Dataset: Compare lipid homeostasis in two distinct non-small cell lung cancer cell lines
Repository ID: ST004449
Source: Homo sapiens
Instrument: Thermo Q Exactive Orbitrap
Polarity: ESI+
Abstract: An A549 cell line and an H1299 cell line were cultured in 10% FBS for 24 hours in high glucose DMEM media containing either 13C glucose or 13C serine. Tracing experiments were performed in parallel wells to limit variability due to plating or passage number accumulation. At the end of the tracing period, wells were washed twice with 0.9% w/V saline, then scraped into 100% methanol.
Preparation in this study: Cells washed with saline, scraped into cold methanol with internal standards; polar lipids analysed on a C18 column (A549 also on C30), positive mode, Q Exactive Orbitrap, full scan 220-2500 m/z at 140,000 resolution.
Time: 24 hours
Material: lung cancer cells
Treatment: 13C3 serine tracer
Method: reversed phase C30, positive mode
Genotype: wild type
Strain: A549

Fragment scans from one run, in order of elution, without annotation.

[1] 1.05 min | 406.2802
185.0806 -> 100,
291.1052 -> 50,
129.0179 -> 50,
121.1618 -> 40,
213.0061 -> 40,
53.9856 -> 38

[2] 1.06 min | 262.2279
262.2274 -> 100,
122.0960 -> 12,
219.1855 -> 10,
176.1432 -> 10,
191.1548 -> 6,
72.0806 -> 4,
217.1681 -> 4

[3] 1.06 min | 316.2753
316.2740 -> 100,
245.2002 -> 75,
299.0305 -> 10,
78.0277 -> 9,
100.9599 -> 8

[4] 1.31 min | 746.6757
401.3523 -> 100,
384.3254 -> 93,
665.5944 -> 40,
193.2052 -> 31,
721.2972 -> 31,
314.9416 -> 29,
58.0879 -> 20

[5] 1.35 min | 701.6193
420.8708 -> 100,
356.2453 -> 99,
273.7181 -> 96,
456.3608 -> 95,
101.1311 -> 90,
82.9281 -> 81,
81.0495 -> 79,
57.0072 -> 78,
77.9823 -> 73

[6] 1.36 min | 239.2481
239.2477 -> 100,
157.1702 -> 2,
196.9465 -> 2,
215.0999 -> 1,
98.0004 -> 1,
106.9130 -> 1,
89.0597 -> 1,
53.9922 -> 1

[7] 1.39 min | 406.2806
80.8644 -> 100,
144.3393 -> 95,
86.5368 -> 86,
86.1351 -> 81,
58.3710 -> 74,
80.7848 -> 74

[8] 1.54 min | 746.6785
384.3254 -> 100,
401.3512 -> 79,
355.3008 -> 23,
665.5940 -> 20,
632.4554 -> 18,
105.0698 -> 14

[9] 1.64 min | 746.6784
384.3260 -> 100,
401.3518 -> 72,
387.1429 -> 16,
105.0701 -> 16,
548.6774 -> 16,
88.9786 -> 13,
151.9807 -> 13,
335.6618 -> 13,
305.2914 -> 12,
53.9253 -> 11

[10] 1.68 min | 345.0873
345.0861 -> 100,
309.1223 -> 1,
266.0472 -> 1,
110.0219 -> 1,
213.1672 -> 1,
244.8542 -> 1,
71.9630 -> 1

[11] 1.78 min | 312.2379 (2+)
80.9477 -> 100,
118.0859 -> 68,
73.0284 -> 57,
103.0751 -> 57,
87.0439 -> 55,
89.0594 -> 41,
59.0492 -> 33,
133.0851 -> 31,
101.0596 -> 29,
103.1980 -> 28,
260.9588 -> 25,
213.6561 -> 23,
91.7546 -> 23,
51.0178 -> 23,
96.4991 -> 22,
107.4167 -> 22,
95.7443 -> 21,
100.0344 -> 21

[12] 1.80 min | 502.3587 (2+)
89.0595 -> 100,
103.0753 -> 48,
147.1015 -> 44,
133.0859 -> 41,
87.0439 -> 35,
101.0594 -> 22,
484.7246 -> 18,
495.8344 -> 18,
161.1169 -> 16,
91.9918 -> 15,
812.8638 -> 12,
382.6935 -> 11,
265.7295 -> 11,
184.1390 -> 11,
80.5182 -> 11,
545.4962 -> 11,
143.7698 -> 10,
97.5153 -> 10

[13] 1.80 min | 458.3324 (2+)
89.0595 -> 100,
103.0752 -> 74,
133.0857 -> 43,
147.1012 -> 42,
87.0441 -> 33,
101.0596 -> 32,
699.2308 -> 18,
355.0667 -> 17,
191.1296 -> 15,
355.2495 -> 14,
744.5516 -> 13,
359.4745 -> 13,
151.2828 -> 13,
617.3723 -> 12,
131.2146 -> 12,
385.2058 -> 12,
73.0284 -> 12,
64.8433 -> 11

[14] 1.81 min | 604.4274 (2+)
89.0595 -> 100,
133.0858 -> 43,
103.0751 -> 34,
147.1008 -> 30,
87.0439 -> 29,
101.0596 -> 28,
855.8165 -> 19,
1180.3735 -> 16,
221.8244 -> 15,
1014.7860 -> 15,
703.7975 -> 15,
188.5947 -> 14,
205.9958 -> 14,
269.2390 -> 14,
93.7931 -> 14,
160.6052 -> 14,
156.2517 -> 13,
83.4421 -> 13

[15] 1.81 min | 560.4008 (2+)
89.0593 -> 100,
103.0753 -> 61,
133.0856 -> 50,
87.0438 -> 37,
101.0595 -> 21,
493.8384 -> 21,
147.1019 -> 19,
155.0665 -> 18,
88.9367 -> 16,
609.3351 -> 16,
265.2738 -> 15,
154.9136 -> 15,
177.1123 -> 15,
273.1019 -> 14,
116.8594 -> 14,
166.3455 -> 14,
83.2516 -> 14,
114.3743 -> 13

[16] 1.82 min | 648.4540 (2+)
89.0596 -> 100,
59.0491 -> 79,
133.0853 -> 48,
515.4273 -> 48,
87.0438 -> 45,
101.0599 -> 42,
103.0751 -> 34,
121.1129 -> 34,
610.5813 -> 33,
155.1110 -> 31,
147.1017 -> 31,
77.5170 -> 29,
63.8345 -> 27,
81.4458 -> 26,
80.4213 -> 26,
55.1837 -> 24

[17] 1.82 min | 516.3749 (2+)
89.0596 -> 100,
103.0753 -> 49,
87.0437 -> 46,
101.0593 -> 44,
147.1016 -> 38,
133.0857 -> 30,
839.6925 -> 22,
544.7097 -> 22,
247.9528 -> 21,
580.3898 -> 21,
961.3457 -> 21,
650.7149 -> 20,
347.5893 -> 18,
145.1216 -> 18,
248.4736 -> 17,
88.9309 -> 17,
83.3536 -> 16,
77.9661 -> 16

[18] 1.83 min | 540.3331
89.0593 -> 100,
172.1437 -> 73,
173.7568 -> 70,
103.1440 -> 70,
274.0923 -> 69,
114.1751 -> 66,
83.7923 -> 63,
102.3538 -> 63,
69.2551 -> 62,
74.3694 -> 61,
74.5326 -> 59,
59.3629 -> 59,
53.8034 -> 57

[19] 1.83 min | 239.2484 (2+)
239.2477 -> 100,
89.0596 -> 9,
157.1696 -> 5,
133.0851 -> 4,
134.7985 -> 3,
179.1429 -> 3,
177.4538 -> 3,
246.4223 -> 3,
116.9686 -> 3,
103.1984 -> 3,
137.8743 -> 3,
66.7101 -> 3,
115.7213 -> 3,
144.3556 -> 3,
123.0801 -> 3,
63.3661 -> 3,
54.3528 -> 3,
62.9265 -> 2

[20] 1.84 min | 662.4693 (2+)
133.0854 -> 100,
1194.0144 -> 99,
475.2820 -> 95,
103.0751 -> 76,
215.3425 -> 71,
264.3310 -> 71,
101.0598 -> 67,
166.7143 -> 66,
93.0635 -> 58

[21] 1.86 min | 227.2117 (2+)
210.1850 -> 100,
181.1777 -> 14,
109.1012 -> 9,
95.0853 -> 9,
81.0699 -> 8,
71.0490 -> 8,
121.1013 -> 7,
69.0699 -> 7,
97.0646 -> 6,
83.0855 -> 5,
164.1513 -> 5,
85.0647 -> 5,
67.0542 -> 4,
97.1016 -> 4,
227.2138 -> 4,
84.9595 -> 3,
107.0853 -> 3,
57.0699 -> 3

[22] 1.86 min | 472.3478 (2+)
89.0595 -> 100,
101.0598 -> 72,
103.0749 -> 51,
87.0440 -> 45,
133.0858 -> 40,
271.8353 -> 32,
271.9589 -> 31,
115.0321 -> 30,
427.8880 -> 28,
458.3461 -> 28,
272.1162 -> 27,
77.6095 -> 26,
74.0409 -> 24,
93.9149 -> 22

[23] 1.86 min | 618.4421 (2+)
89.0596 -> 100,
87.0441 -> 75,
101.0595 -> 58,
133.0858 -> 54,
931.1523 -> 49,
259.9474 -> 38,
302.3986 -> 38,
108.5759 -> 37,
141.2022 -> 32

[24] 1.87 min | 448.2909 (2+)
185.0806 -> 100,
119.0491 -> 94,
129.0185 -> 68,
157.0124 -> 58,
363.9874 -> 49,
74.0886 -> 40,
88.9309 -> 39,
127.0714 -> 39,
120.8486 -> 39,
68.0686 -> 37

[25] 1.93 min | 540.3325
476.2299 -> 100,
427.4345 -> 95,
315.3891 -> 93,
279.2243 -> 90,
301.2091 -> 89,
142.9561 -> 80,
98.0995 -> 75

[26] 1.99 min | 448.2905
185.0806 -> 100,
103.9714 -> 63,
217.0325 -> 62,
121.0900 -> 62,
382.9124 -> 59,
294.8033 -> 57,
276.1707 -> 57,
154.8822 -> 55,
139.9299 -> 50,
82.0318 -> 48

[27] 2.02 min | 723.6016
723.5989 -> 100,
430.6956 -> 19,
387.6893 -> 18,
89.0594 -> 18,
176.9111 -> 17

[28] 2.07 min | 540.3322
299.4231 -> 100,
379.0294 -> 100,
505.1157 -> 99,
147.1962 -> 99,
218.2133 -> 95,
73.7541 -> 92,
195.3730 -> 91,
78.3861 -> 90,
169.7063 -> 90,
96.5219 -> 88,
99.4684 -> 86,
109.4101 -> 85,
200.6357 -> 79,
52.4619 -> 71

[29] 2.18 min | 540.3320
201.7507 -> 100,
347.8411 -> 91,
91.5262 -> 89,
110.1504 -> 81,
96.3542 -> 78,
112.8035 -> 78,
85.6845 -> 77,
67.3009 -> 67,
58.7079 -> 66,
56.2846 -> 64

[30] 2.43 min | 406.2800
129.0183 -> 100,
185.0808 -> 99,
138.6659 -> 63,
211.4426 -> 61,
157.8111 -> 61,
72.1084 -> 54,
181.5860 -> 53,
69.2194 -> 51,
69.5859 -> 50,
121.4965 -> 47,
106.7902 -> 46,
73.5102 -> 44,
50.4169 -> 43,
60.2867 -> 42,
52.2664 -> 38
